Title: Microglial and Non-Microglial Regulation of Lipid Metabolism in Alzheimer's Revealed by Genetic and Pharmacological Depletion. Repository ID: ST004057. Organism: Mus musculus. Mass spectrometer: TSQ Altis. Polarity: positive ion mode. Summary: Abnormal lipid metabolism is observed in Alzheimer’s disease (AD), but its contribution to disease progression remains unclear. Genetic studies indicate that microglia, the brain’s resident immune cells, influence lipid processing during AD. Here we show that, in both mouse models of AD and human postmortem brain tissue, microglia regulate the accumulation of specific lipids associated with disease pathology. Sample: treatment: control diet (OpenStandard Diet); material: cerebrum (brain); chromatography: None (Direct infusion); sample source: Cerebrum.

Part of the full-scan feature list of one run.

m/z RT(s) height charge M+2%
889.3 19 8.0e4 - -
610.4 20 5.8e4 - -
945.1 23 8.0e4 - -
564.9 23 6.1e4 - -
604.6 24 7.9e4 - -
514.9 24 7.9e4 - -
698.0 24 7.4e4 - -
982.0 24 6.6e4 - -
663.0 25 7.5e4 - -
576.5 25 7.2e4 - -
873.1 25 7.1e4 - -
966.0 25 7.1e4 - -
976.8 25 6.6e4 - -
985.9 25 6.2e4 - -
990.5 25 5.9e4 - -
995.7 26 8.0e4 - -
957.2 26 7.7e4 - -
506.5 26 7.4e4 - -
882.3 26 7.1e4 - -
579.9 26 6.7e4 - -
560.3 26 5.6e4 - -
863.0 27 8.1e4 - -
520.8 27 7.3e4 - -
645.9 27 6.5e4 - -
642.7 27 5.5e4 - -
585.5 28 7.4e4 - -
933.7 28 6.0e4 - -
536.4 28 5.8e4 - -
574.8 29 7.9e4 - -
630.2 29 7.6e4 - -
967.0 29 7.2e4 1 -
614.0 29 7.2e4 - -
962.0 29 7.1e4 - -
552.4 29 7.1e4 - -
569.2 29 6.7e4 - -
667.7 30 7.8e4 - -
539.4 30 7.1e4 - -
522.9 30 7.1e4 - -
986.8 30 5.8e4 - -
977.2 30 5.4e4 - -
620.1 30 5.1e4 - -
924.6 31 7.9e4 - -
557.7 31 7.7e4 - -
893.7 31 7.5e4 - -
947.2 31 6.3e4 - -
918.0 31 5.4e4 - -
871.6 32 7.7e4 - -
632.1 32 7.2e4 - -
949.0 32 5.8e4 - -
961.4 32 5.5e4 - -
927.0 32 5.2e4 - -
986.3 32 4.3e4 - -
706.8 33 7.8e4 - -
906.4 33 7.6e4 - -
654.0 33 7.4e4 - -
663.9 33 7.1e4 - -
642.0 33 6.3e4 - -
987.6 33 5.9e4 - -
566.0 33 5.6e4 - -
977.7 33 5.3e4 - -
531.7 33 4.4e4 - -
611.4 34 7.8e4 - -
964.8 34 7.7e4 - -
889.2 34 7.7e4 - -
869.1 34 7.6e4 - -
929.8 34 7.2e4 - -
502.8 34 7.1e4 - -
988.6 34 7.0e4 - -
600.2 34 6.7e4 - -
963.6 34 6.6e4 - -
559.5 34 5.1e4 - -
563.0 34 4.9e4 - -
587.3 35 7.8e4 - -
991.8 35 7.4e4 - -
925.6 35 7.0e4 - -
596.9 35 6.7e4 - -
597.8 35 6.5e4 - -
976.3 35 6.3e4 - -
520.8 35 4.1e4 - -
650.4 35 4.0e4 - -
972.7 35 3.6e4 - -
861.1 36 8.0e4 - -
863.9 36 7.5e4 - -
636.3 36 7.4e4 - -
617.8 36 7.1e4 - -
960.8 36 7.0e4 - -
947.5 36 6.7e4 - -
543.0 36 5.8e4 - -
707.2 37 8.0e4 - -
895.4 37 6.9e4 - -
942.2 37 6.5e4 - -
950.0 37 5.8e4 - -
600.9 37 5.7e4 - -
996.5 37 5.3e4 - -
625.4 38 8.0e4 - -
641.7 38 7.2e4 - -
935.6 38 7.1e4 - -
647.5 38 7.0e4 - -
575.3 38 6.6e4 - -
665.3 38 6.6e4 - -
946.1 38 6.2e4 - -
564.9 38 5.1e4 - -
538.4 38 4.5e4 - -
662.2 39 8.0e4 - -
569.5 39 7.3e4 - -
626.3 39 6.6e4 - -
923.7 39 6.2e4 - -
980.6 39 6.2e4 - -
544.7 39 5.9e4 - -
556.6 39 5.7e4 - -
965.6 39 5.6e4 - -
916.1 39 5.5e4 - -
920.3 39 5.5e4 - -
513.2 39 5.4e4 - -
989.1 39 5.3e4 - -
585.5 39 4.7e4 - -
606.1 40 7.6e4 - -
913.5 40 7.5e4 - -
656.9 40 6.5e4 - -
975.0 40 6.2e4 - -
940.9 40 6.1e4 - -
955.4 40 5.7e4 - -
671.7 40 5.6e4 - -
536.5 40 5.2e4 - -
658.1 41 7.6e4 - -
613.2 41 7.5e4 - -
701.1 41 7.3e4 - -
666.1 41 6.5e4 - -
939.9 41 5.5e4 - -
983.9 41 5.4e4 - -
978.3 41 5.2e4 - -
950.9 41 5.1e4 - -
877.8 41 4.9e4 - -
997.6 41 4.8e4 - -
555.4 41 4.1e4 - -
515.0 42 7.4e4 - -
852.0 42 7.4e4 - -
580.4 42 6.7e4 - -
719.0 42 6.1e4 - -
905.3 42 5.6e4 - -
570.8 42 5.3e4 - -
982.2 42 5.0e4 - -
565.4 42 4.5e4 - -
566.4 43 6.4e4 - -
877.2 43 6.2e4 - -
718.2 43 6.2e4 - -
992.6 43 5.9e4 - -
538.0 43 4.7e4 - -
631.6 44 6.5e4 - -
887.3 44 6.3e4 - -
973.4 44 6.3e4 1 -
510.0 44 5.7e4 - -
668.6 44 5.2e4 - -
932.8 44 5.0e4 - -
541.7 44 4.5e4 - -
992.1 44 4.4e4 - -
535.8 44 3.9e4 - -
704.2 45 7.3e4 - -
697.9 45 7.2e4 - -
604.1 45 7.1e4 - -
611.9 45 6.5e4 - -
530.3 45 6.0e4 - -
717.3 45 6.0e4 - -
580.9 45 5.4e4 - -
894.5 45 5.1e4 - -
938.7 45 4.9e4 - -
941.3 45 4.8e4 - -
670.0 45 4.5e4 - -
586.0 45 3.5e4 - -
677.4 46 8.0e4 - -
590.9 46 6.4e4 - -
721.1 46 6.4e4 - -
989.8 46 6.4e4 - -
619.3 46 6.3e4 - -
870.3 46 5.8e4 - -
970.5 46 5.7e4 - -
871.1 46 5.5e4 - -
966.4 46 5.5e4 - -
912.9 46 5.4e4 - -
957.2 46 5.0e4 - -
607.8 46 4.9e4 - -
598.3 46 4.9e4 - -
961.1 46 4.6e4 - -
532.5 46 4.3e4 - -
514.5 46 4.1e4 - -
666.9 47 6.3e4 - -
729.0 47 6.0e4 - -
707.0 47 5.7e4 - -
893.9 47 5.6e4 - -
886.2 47 5.6e4 - -
584.3 47 5.3e4 - -
887.8 47 4.8e4 - -
896.0 47 4.2e4 - -
924.3 47 4.1e4 - -
521.8 47 4.0e4 - -
553.8 47 3.8e4 - -
995.1 47 3.5e4 - -
729.9 48 7.8e4 - -
920.7 48 7.7e4 - -
678.8 48 6.5e4 - -
906.2 48 5.8e4 - -
859.1 48 5.6e4 - -
588.6 48 4.9e4 - -
583.8 49 5.7e4 - -
937.9 49 5.5e4 - -
575.6 49 4.8e4 - -
560.4 49 4.6e4 - -
931.4 49 4.5e4 - -
507.6 49 3.0e4 - -
506.7 49 2.6e4 - -
572.6 50 7.2e4 - -
620.2 50 6.7e4 - -
892.7 50 6.7e4 - -
574.8 50 6.1e4 - -
671.0 50 5.6e4 - -
903.6 50 5.4e4 - -
551.8 50 5.1e4 - -
934.0 50 4.8e4 - -
649.7 51 6.8e4 - -
537.1 51 6.2e4 - -
516.6 51 5.7e4 - -
554.9 51 5.3e4 - -
522.3 51 4.8e4 - -
902.0 51 4.7e4 - -
523.4 51 4.4e4 - -
569.8 51 4.4e4 - -
716.4 51 4.3e4 - -
528.4 51 4.3e4 - -
550.0 51 3.2e4 - -
827.1 52 6.8e4 - -
595.7 52 5.8e4 - -
869.8 52 4.8e4 - -
963.6 52 4.3e4 - -
752.0 53 6.5e4 - -
510.9 53 6.1e4 - -
589.0 53 6.0e4 - -
593.3 53 5.9e4 - -
578.0 53 5.6e4 - -
561.9 53 5.5e4 - -
857.9 53 5.5e4 - -
562.7 53 5.4e4 - -
512.1 53 3.5e4 - -
547.4 54 7.3e4 - -
888.1 54 7.0e4 - -
991.3 54 6.4e4 - -
951.6 54 6.2e4 - -
865.8 54 5.9e4 - -
880.0 54 4.8e4 - -
579.0 54 4.5e4 - -
918.5 55 6.8e4 - -
530.7 55 5.9e4 - -
985.0 55 5.2e4 - -
585.6 55 5.2e4 - -
591.1 56 4.7e4 - -
581.2 56 4.4e4 - -
508.5 57 7.1e4 - -
847.7 57 6.4e4 - -
539.1 57 5.5e4 - -
980.7 57 4.8e4 - -
949.7 57 4.8e4 - -
544.2 57 4.7e4 - -
582.2 57 4.0e4 - -
945.6 57 3.3e4 - -
511.3 57 3.3e4 - -
957.9 58 5.1e4 - -
559.6 58 4.2e4 - -
587.7 59 6.3e4 - -
597.3 59 4.2e4 - -
718.2 301 7.9e4 - -
969.4 301 7.8e4 1 -
627.1 301 7.5e4 - -
616.5 301 7.3e4 - -
600.5 301 7.3e4 - -
998.8 301 7.0e4 - -
967.1 301 7.0e4 - -
982.2 301 6.9e4 - -
956.8 301 6.9e4 - -
965.6 301 6.8e4 - -
971.1 301 6.7e4 - -
867.7 301 6.5e4 - -
936.7 301 6.3e4 - -
997.7 301 5.7e4 - -
942.7 302 8.1e4 - -
983.5 302 7.9e4 - -
719.2 302 7.8e4 - -
910.4 302 7.7e4 - -
872.9 302 7.6e4 - -
650.4 302 7.6e4 - -
686.0 302 7.6e4 - -
830.2 302 7.2e4 - -
713.9 302 7.1e4 - -
955.7 302 7.1e4 - -
892.0 302 7.1e4 - -
713.0 302 7.0e4 - -
905.8 302 6.9e4 - -
926.7 302 6.7e4 - -
962.2 302 6.7e4 - -
944.7 302 6.3e4 - -
985.5 302 6.2e4 - -
631.1 302 6.1e4 - -
975.5 302 6.1e4 - -
942.3 302 4.7e4 - -
945.1 303 8.0e4 - -
945.9 303 8.0e4 1 -
886.8 303 7.9e4 - -
887.8 303 7.2e4 1 -
976.3 303 7.1e4 1 -
903.4 303 7.0e4 - -
644.8 303 7.0e4 - -
986.1 303 6.5e4 - -
989.7 303 5.7e4 - -
944.2 303 5.6e4 - -
989.0 303 5.5e4 - -
869.6 304 7.9e4 - -
907.7 304 7.7e4 - -
610.2 304 7.6e4 - -
627.4 304 7.6e4 - -
981.5 304 7.5e4 - -
938.2 304 7.4e4 - -
996.8 304 6.9e4 - -
702.2 304 6.4e4 - -
909.9 304 6.0e4 - -
960.4 304 6.0e4 - -
952.2 304 5.4e4 - -
966.1 304 5.4e4 - -
656.0 304 5.3e4 - -
929.6 304 5.1e4 - -
670.7 304 5.1e4 - -
640.2 305 7.7e4 - -
895.6 305 7.4e4 - -
870.4 305 7.2e4 - -
911.1 305 7.0e4 - -
948.7 305 6.9e4 - -
668.9 305 6.8e4 - -
954.7 305 6.8e4 - -
643.8 305 6.2e4 - -
925.4 305 5.0e4 - -
958.8 305 4.8e4 - -
930.2 305 7.5e4 - -
896.0 305 7.1e4 - -
991.6 305 6.9e4 - -
958.1 305 6.8e4 1 -
667.7 305 6.8e4 - -
887.3 305 6.8e4 - -
843.8 305 6.7e4 - -
994.1 305 6.5e4 - -
934.2 305 6.2e4 - -
972.9 305 5.9e4 - -
707.8 305 5.4e4 - -
729.7 306 8.1e4 - -
671.3 306 7.6e4 - -
955.2 306 7.4e4 - -
868.2 306 7.4e4 - -
912.0 306 7.2e4 - -
947.6 306 7.1e4 - -
602.8 306 6.9e4 - -
869.1 306 6.8e4 - -
972.3 306 6.3e4 - -
973.8 306 6.1e4 1 -
996.1 306 5.5e4 - -
983.0 306 4.7e4 - -
881.0 307 8.1e4 - -
891.1 307 8.0e4 - -
631.9 307 7.6e4 - -
698.8 307 7.4e4 - -
897.0 307 7.3e4 - -
904.3 307 7.0e4 - -
917.7 307 6.6e4 - -
702.8 307 6.6e4 - -
952.6 307 6.5e4 - -
978.5 307 6.1e4 - -
990.1 307 5.4e4 - -
636.5 308 7.8e4 - -
702.4 308 7.8e4 - -
909.2 308 7.7e4 - -
650.0 308 7.7e4 - -
875.2 308 7.5e4 - -
650.9 308 7.5e4 - -
660.8 308 7.3e4 - -
864.0 308 7.3e4 - -
984.9 308 7.0e4 - -
874.3 308 6.8e4 - -
626.7 308 6.6e4 - -
901.2 308 6.1e4 - -
915.5 308 6.1e4 - -
941.3 308 6.1e4 - -
939.5 308 5.9e4 - -
911.6 308 5.7e4 - -
642.7 309 7.6e4 - -
861.4 309 7.6e4 - -
957.4 309 6.2e4 - -
665.2 309 6.0e4 - -
984.2 309 5.9e4 - -
952.0 309 5.5e4 - -
977.8 309 5.4e4 - -
949.3 309 7.9e4 - -
895.2 309 7.9e4 - -
953.4 309 7.6e4 - -
889.9 309 7.2e4 - -
659.9 309 6.3e4 - -
